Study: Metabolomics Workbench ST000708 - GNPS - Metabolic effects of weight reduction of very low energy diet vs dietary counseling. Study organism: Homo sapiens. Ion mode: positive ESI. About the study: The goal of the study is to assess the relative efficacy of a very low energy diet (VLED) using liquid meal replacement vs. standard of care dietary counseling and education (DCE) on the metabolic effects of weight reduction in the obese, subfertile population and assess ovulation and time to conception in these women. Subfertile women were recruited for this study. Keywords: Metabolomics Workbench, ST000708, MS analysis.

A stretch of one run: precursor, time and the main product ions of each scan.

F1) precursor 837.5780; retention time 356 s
652.5355	100,
651.5307	10

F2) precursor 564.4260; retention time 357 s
564.4316	100,
547.4047	68,
120.9988	27,
379.2183	22,
547.3774	21,
361.2011	17,
289.1770	15,
193.0167	10,
545.6699	7,
81.0752	4

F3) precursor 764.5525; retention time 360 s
623.5009	100,
184.0727	18,
337.2722	8,
579.5285	3

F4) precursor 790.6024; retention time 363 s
605.5362	100,
649.5143	56,
732.5417	31,
184.0720	20,
604.5356	19,
603.5315	12,
369.3487	6

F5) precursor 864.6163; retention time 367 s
806.5690	100,
864.6250	16,
679.5651	10,
184.0706	9,
782.5537	5,
820.5377	5,
679.5892	4,
765.5272	4,
723.4771	3,
604.5625	2

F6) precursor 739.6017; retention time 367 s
680.4926	100,
556.5019	60

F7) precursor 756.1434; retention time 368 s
184.0740	100,
627.5282	64

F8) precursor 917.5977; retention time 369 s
917.5908	100,
799.5137	70,
219.1734	47,
564.3457	33,
857.5521	29,
857.5178	23,
758.5687	21,
743.4686	16,
857.6038	13,
759.5663	12

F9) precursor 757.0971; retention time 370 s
184.0722	100,
757.0929	17,
534.5073	14,
502.3268	14,
478.3219	13,
628.9226	9,
458.2331	5,
664.2645	3,
516.5007	3,
502.3078	3

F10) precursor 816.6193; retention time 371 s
758.5659	100,
184.0721	18,
631.5548	14,
630.5464	2

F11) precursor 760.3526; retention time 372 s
184.0725	100,
185.0754	52,
186.0768	26,
758.1451	12,
124.9994	6,
86.0974	2

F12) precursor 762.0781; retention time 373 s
184.0722	100,
185.0764	40,
186.0764	33,
187.0785	7,
759.5731	6,
758.5747	6,
124.9993	4,
759.5508	2,
759.1559	2

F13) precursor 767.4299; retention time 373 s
758.5700	100,
759.5689	89,
184.0730	63,
626.5214	19,
582.5429	16,
185.0775	7,
624.5022	6,
581.5468	6,
580.5389	6,
765.1176	2

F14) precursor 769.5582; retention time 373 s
758.5651	100,
184.0715	28,
759.5693	16,
721.4720	16,
597.4857	10,
502.3319	5,
575.5029	3,
146.9793	2,
185.0790	2

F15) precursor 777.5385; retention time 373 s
777.5396	100,
502.3285	18,
478.3257	13,
649.4219	8,
575.5021	5,
637.4220	3,
592.5291	2,
319.2047	2,
772.5421	2,
490.2887	2

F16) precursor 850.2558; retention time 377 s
355.0681	100,
371.0993	76,
445.1177	47,
815.2090	41,
429.0865	38,
341.0169	28,
281.0502	25,
503.1075	13,
266.9979	12,
519.1363	9

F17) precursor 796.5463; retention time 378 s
796.5562	100,
361.2725	26,
785.5873	10,
184.0733	8,
784.5860	8,
338.3037	6,
786.5847	5,
611.5356	3,
436.2811	2,
778.5461	2

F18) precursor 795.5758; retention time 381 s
795.5788	100,
784.5830	61,
785.5831	18,
184.0717	17,
747.4829	9,
623.5084	7,
736.4972	4,
185.0765	3,
502.3379	3,
601.5203	2

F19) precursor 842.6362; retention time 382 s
784.5818	100,
657.5699	15,
184.0726	10,
656.5665	3

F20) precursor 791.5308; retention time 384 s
606.5529	100,
650.5215	31,
184.0730	16,
605.5463	11,
185.0762	3

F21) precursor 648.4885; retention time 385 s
648.4937	100,
285.2416	40,
364.2636	25,
507.4807	15,
313.2734	4,
279.2675	3,
438.3065	3,
631.3596	3,
630.5089	3,
266.2821	2

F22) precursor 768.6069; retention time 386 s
579.5338	100,
184.0729	30,
627.5255	16,
751.5449	10,
185.0756	9,
186.0765	3,
626.5196	2

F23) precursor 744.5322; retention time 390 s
184.0730	100,
185.0759	44,
186.0776	19,
603.5234	12,
742.2084	8,
124.9997	5,
504.3346	4,
503.3322	4

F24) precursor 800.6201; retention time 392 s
742.5710	100,
800.6198	25,
184.0721	15

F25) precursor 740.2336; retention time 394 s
599.5005	100,
184.0752	24,
551.4844	18,
625.5440	4,
365.1608	3

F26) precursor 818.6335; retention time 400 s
760.5823	100,
184.0730	27

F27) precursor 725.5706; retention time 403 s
362.2746	100,
361.2708	81,
364.2603	55,
584.5082	50,
365.2638	48,
485.2890	8,
266.2818	5,
707.5176	5,
484.2840	5,
267.2857	4

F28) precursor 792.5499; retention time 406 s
651.5315	100,
184.0724	34,
733.5104	4,
786.5959	2

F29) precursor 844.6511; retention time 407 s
786.5997	100,
844.6473	22,
184.0724	12

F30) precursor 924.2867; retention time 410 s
355.0679	100,
371.1017	96,
429.0869	79,
445.1212	57,
889.2351	54,
341.0170	35,
281.0507	26,
503.1053	13,
266.9984	12,
519.1331	11
